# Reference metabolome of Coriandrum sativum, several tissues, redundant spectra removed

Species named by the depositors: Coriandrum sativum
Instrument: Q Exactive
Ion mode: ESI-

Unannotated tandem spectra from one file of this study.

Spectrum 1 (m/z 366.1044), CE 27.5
strong (>30%): 61.9883

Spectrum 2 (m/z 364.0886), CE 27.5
strong (>30%): 61.9883

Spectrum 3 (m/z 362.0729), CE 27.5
strong (>30%): 61.9883

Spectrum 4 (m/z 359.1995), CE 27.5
strong (>30%): 61.9884 59.0138 115.9206
medium (5-30%): 300.3584 260.1786

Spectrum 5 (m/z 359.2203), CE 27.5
strong (>30%): 277.2171
medium (5-30%): 359.2204 59.0138 278.2207

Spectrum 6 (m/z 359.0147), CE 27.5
strong (>30%): 217.0031 59.0138
medium (5-30%): 201.0257 174.9926 359.0150

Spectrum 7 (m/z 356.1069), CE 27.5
strong (>30%): 194.0533 193.0488 134.0376 135.0409 179.0307
medium (5-30%): 178.0273 149.0611 150.0645 192.0597 191.0567 176.0432 138.0280 59.0138 137.0246

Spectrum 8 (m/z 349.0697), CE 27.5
strong (>30%): 144.0457 151.0403
medium (5-30%): 96.9697 78.9591
weak (<5%): 107.0503

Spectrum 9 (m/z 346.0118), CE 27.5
strong (>30%): 61.9883 204.0001
medium (5-30%): 59.0138

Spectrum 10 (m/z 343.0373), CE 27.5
strong (>30%): 201.0256 59.0138
medium (5-30%): 202.0272 157.0357

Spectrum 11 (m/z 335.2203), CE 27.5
strong (>30%): 335.2202 253.2173 59.0138
medium (5-30%): 99.0066 254.2206 99.9258
weak (<5%): 61.9879

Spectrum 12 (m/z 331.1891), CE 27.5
strong (>30%): 249.1858
medium (5-30%): 59.0138 331.1891 250.1894

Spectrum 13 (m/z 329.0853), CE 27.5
strong (>30%): 61.9883

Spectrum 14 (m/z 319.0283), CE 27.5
strong (>30%): 112.9858 68.9957
weak (<5%): 150.0423

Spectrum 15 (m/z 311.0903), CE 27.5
strong (>30%): 59.0138 189.0557
medium (5-30%): 135.0458 149.0456 128.8289 241.2390 99.9171

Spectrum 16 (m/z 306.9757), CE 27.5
strong (>30%): 61.9883 164.9641
medium (5-30%): 206.9745 306.9752

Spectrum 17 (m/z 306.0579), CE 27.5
strong (>30%): 61.9883

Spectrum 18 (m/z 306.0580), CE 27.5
strong (>30%): 61.9883

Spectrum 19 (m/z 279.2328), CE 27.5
strong (>30%): 279.2328
weak (<5%): 69.6399

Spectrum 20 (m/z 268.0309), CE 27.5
strong (>30%): 61.9883

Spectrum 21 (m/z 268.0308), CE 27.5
strong (>30%): 61.9883

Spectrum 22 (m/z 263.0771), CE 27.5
strong (>30%): 59.0138

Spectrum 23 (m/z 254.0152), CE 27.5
strong (>30%): 61.9883

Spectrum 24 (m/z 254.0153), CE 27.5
strong (>30%): 61.9883

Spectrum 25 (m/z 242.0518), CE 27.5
strong (>30%): 61.9883

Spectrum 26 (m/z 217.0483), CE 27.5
strong (>30%): 70.6582 124.8916 188.8951
medium (5-30%): 66.6270 161.8803 53.1161 108.7574 69.7173 51.4561

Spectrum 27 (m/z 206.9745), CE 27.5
strong (>30%): 61.9883
medium (5-30%): 206.9745

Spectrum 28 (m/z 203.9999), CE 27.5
strong (>30%): 61.9883
medium (5-30%): 59.0138

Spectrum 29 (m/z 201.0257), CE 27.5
strong (>30%): 59.0138
medium (5-30%): 201.0256 157.0358

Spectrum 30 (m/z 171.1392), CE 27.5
strong (>30%): 171.1391
weak (<5%): 127.1128 99.9263

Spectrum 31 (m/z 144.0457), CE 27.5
strong (>30%): 144.0457
weak (<5%): 71.0138 101.0611 102.0350 61.9882 83.0503 85.0294 87.0088 115.0039

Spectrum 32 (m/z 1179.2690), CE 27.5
strong (>30%): 177.0193 381.0825 609.1471 300.0274
medium (5-30%): 271.0245 301.0344 423.0931 176.0116 255.0297 610.1504 382.0859 363.0717
weak (<5%): 525.1244 178.0227

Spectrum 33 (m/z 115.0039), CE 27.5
strong (>30%): 71.0138
medium (5-30%): 115.0041 70.6364

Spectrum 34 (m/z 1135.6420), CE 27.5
strong (>30%): 481.2569 245.0430 152.9960
medium (5-30%): 78.9591 253.2171 171.0065 482.2603

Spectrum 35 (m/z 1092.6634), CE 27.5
strong (>30%): 279.2327 504.3092
medium (5-30%): 505.3127 280.2360 78.9591
weak (<5%): 277.2171 578.3468

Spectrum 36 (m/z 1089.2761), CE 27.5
strong (>30%): 593.1511 285.0401 284.0325 255.0297
medium (5-30%): 227.0349 594.1547 229.0505
weak (<5%): 257.0453

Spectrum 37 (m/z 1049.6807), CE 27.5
strong (>30%): 480.3093 255.2328
medium (5-30%): 78.9591 481.3128 224.0694 256.2362 554.3470

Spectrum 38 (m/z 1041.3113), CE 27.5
strong (>30%): 177.0194 381.0826
medium (5-30%): 423.0933 176.0116 363.0718
weak (<5%): 382.0862 178.0228

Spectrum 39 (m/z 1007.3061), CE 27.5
strong (>30%): 593.1509 285.0400 284.0324 255.0297
medium (5-30%): 227.0349 594.1542 229.0504
weak (<5%): 257.0453 286.0436
